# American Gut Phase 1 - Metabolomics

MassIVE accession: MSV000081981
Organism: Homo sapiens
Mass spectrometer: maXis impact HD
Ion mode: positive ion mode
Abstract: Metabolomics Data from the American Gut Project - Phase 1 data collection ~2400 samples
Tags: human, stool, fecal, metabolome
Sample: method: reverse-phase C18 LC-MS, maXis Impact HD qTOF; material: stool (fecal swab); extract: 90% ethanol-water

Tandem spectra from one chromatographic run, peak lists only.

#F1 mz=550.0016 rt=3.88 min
peakList = [(80.056,181),(89.060,999),(102.068,174),(124.081,201),(133.085,953),(146.093,160),(155.099,401),(177.113,637),(199.124,212),(221.137,326)]

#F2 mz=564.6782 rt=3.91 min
peakList = [(80.056,132),(89.060,594),(102.068,150),(124.080,186),(133.086,999),(146.093,89),(155.099,205),(177.110,314),(199.126,192),(221.138,200)]

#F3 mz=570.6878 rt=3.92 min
peakList = [(89.060,999),(102.069,240),(124.083,289),(131.071,208),(133.085,954),(144.078,263),(166.090,230),(177.112,677),(188.104,196),(243.150,214)]

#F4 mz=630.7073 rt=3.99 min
peakList = [(89.061,480),(102.067,228),(133.085,713),(164.105,255),(166.091,298),(177.112,999),(199.124,329),(210.111,166),(221.135,583),(232.125,161)]

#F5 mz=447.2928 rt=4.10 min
peakList = [(87.043,39),(124.084,42),(133.087,59),(177.116,56),(215.122,36),(237.071,36),(255.143,36),(413.312,42),(427.242,74),(447.294,999)]

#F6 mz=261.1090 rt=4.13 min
peakList = [(81.071,102),(123.118,67),(216.088,80),(237.126,51),(261.113,999)]

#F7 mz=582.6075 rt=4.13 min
peakList = [(80.055,283),(89.062,293),(102.066,303),(124.080,689),(133.085,999),(155.101,423),(177.110,729),(178.114,286),(199.134,699),(221.139,363)]

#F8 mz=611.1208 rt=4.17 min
peakList = [(80.054,203),(87.043,157),(89.059,367),(133.086,720),(144.080,172),(146.094,239),(180.100,999),(181.105,245),(221.137,186),(305.185,391)]

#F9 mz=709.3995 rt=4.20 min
peakList = [(124.077,51),(175.033,55),(197.075,51),(225.162,46),(303.182,48),(346.233,49),(545.214,49),(586.295,49),(698.936,49),(709.396,999)]

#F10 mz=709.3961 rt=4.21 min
peakList = [(89.062,126),(149.021,174),(229.143,158),(256.154,114),(261.135,114),(365.153,149),(410.242,139),(500.273,139),(630.282,117),(709.399,999)]

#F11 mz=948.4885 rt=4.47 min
peakList = [(221.133,463),(287.112,398),(345.151,853),(409.246,439),(723.411,715),(741.415,479),(786.420,495),(930.497,495),(931.488,414),(948.483,999)]

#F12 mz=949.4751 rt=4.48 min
peakList = [(301.041,710),(705.414,607),(723.404,999),(727.427,741),(785.409,751),(930.494,607),(931.480,710),(945.457,638),(946.450,566),(947.449,607)]

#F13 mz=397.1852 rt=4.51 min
peakList = [(165.096,248),(228.137,206),(253.101,297),(275.144,405),(297.340,256),(337.157,545),(377.658,239),(395.168,644),(395.233,297),(397.185,999)]

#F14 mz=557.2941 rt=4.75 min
peakList = [(117.090,103),(175.089,71),(193.998,61),(261.215,68),(276.161,58),(323.194,65),(364.230,76),(541.404,92),(555.247,124),(557.289,999)]

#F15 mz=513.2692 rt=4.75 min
peakList = [(128.075,56),(164.150,77),(175.133,58),(311.117,61),(314.882,67),(421.755,77),(428.161,58),(461.231,65),(511.223,86),(513.265,999)]

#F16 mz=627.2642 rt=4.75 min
peakList = [(105.074,70),(117.072,62),(324.094,62),(388.190,79),(541.012,64),(567.233,79),(623.031,153),(624.035,999),(625.040,77),(627.264,414)]

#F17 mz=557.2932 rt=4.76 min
peakList = [(89.061,82),(117.091,67),(160.073,62),(277.107,72),(346.650,61),(373.209,61),(501.300,61),(554.259,67),(555.281,64),(557.294,999)]

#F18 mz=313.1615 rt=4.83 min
peakList = [(115.051,60),(130.095,69),(134.105,53),(137.101,77),(245.150,84),(250.907,57),(255.186,55),(257.202,60),(279.238,120),(313.162,999)]

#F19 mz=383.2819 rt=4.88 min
peakList = [(171.138,999),(172.141,152),(365.252,111),(366.258,20)]

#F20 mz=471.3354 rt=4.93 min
peakList = [(89.060,32),(133.085,28),(171.138,999),(172.141,93),(453.306,155),(454.310,45),(471.333,36)]

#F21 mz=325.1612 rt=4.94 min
peakList = [(81.073,58),(98.983,106),(123.118,57),(141.126,63),(142.074,55),(157.105,63),(243.148,43),(265.143,166),(323.187,230),(325.164,999)]

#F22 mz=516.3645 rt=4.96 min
peakList = [(89.060,33),(133.086,43),(171.138,999),(172.141,106),(177.112,21),(497.332,160),(498.336,40),(514.359,215)]

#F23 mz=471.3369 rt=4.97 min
peakList = [(171.138,999),(172.140,140),(453.307,178),(454.309,63),(471.336,40)]

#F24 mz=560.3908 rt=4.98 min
peakList = [(89.061,49),(133.086,57),(171.138,999),(172.141,103),(177.111,20),(541.358,153),(542.360,34),(558.385,327),(560.393,24)]

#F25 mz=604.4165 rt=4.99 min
peakList = [(89.060,67),(133.086,67),(171.138,999),(172.141,137),(177.112,31),(463.250,20),(585.386,155),(586.388,49),(602.411,466),(604.416,33)]

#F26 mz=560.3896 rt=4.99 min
peakList = [(89.060,57),(133.086,43),(171.138,999),(172.141,98),(177.112,29),(541.357,174),(542.362,48),(558.384,380),(560.390,22)]

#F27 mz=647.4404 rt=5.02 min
peakList = [(89.060,61),(133.086,80),(171.138,999),(172.142,99),(177.111,37),(303.218,20),(629.411,190),(630.414,60),(647.440,276)]

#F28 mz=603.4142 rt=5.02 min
peakList = [(89.059,42),(133.085,54),(171.138,999),(172.142,99),(177.112,22),(585.385,157),(586.390,50),(603.414,169)]

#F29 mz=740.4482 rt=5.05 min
peakList = [(89.063,24),(133.084,15),(171.137,41),(172.139,22),(595.331,45),(736.497,27),(740.451,999)]

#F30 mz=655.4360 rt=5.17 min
peakList = [(325.254,642),(353.250,247),(357.151,276),(358.147,235),(371.258,999),(372.256,459),(373.270,199),(389.275,581),(653.280,546),(655.429,235)]
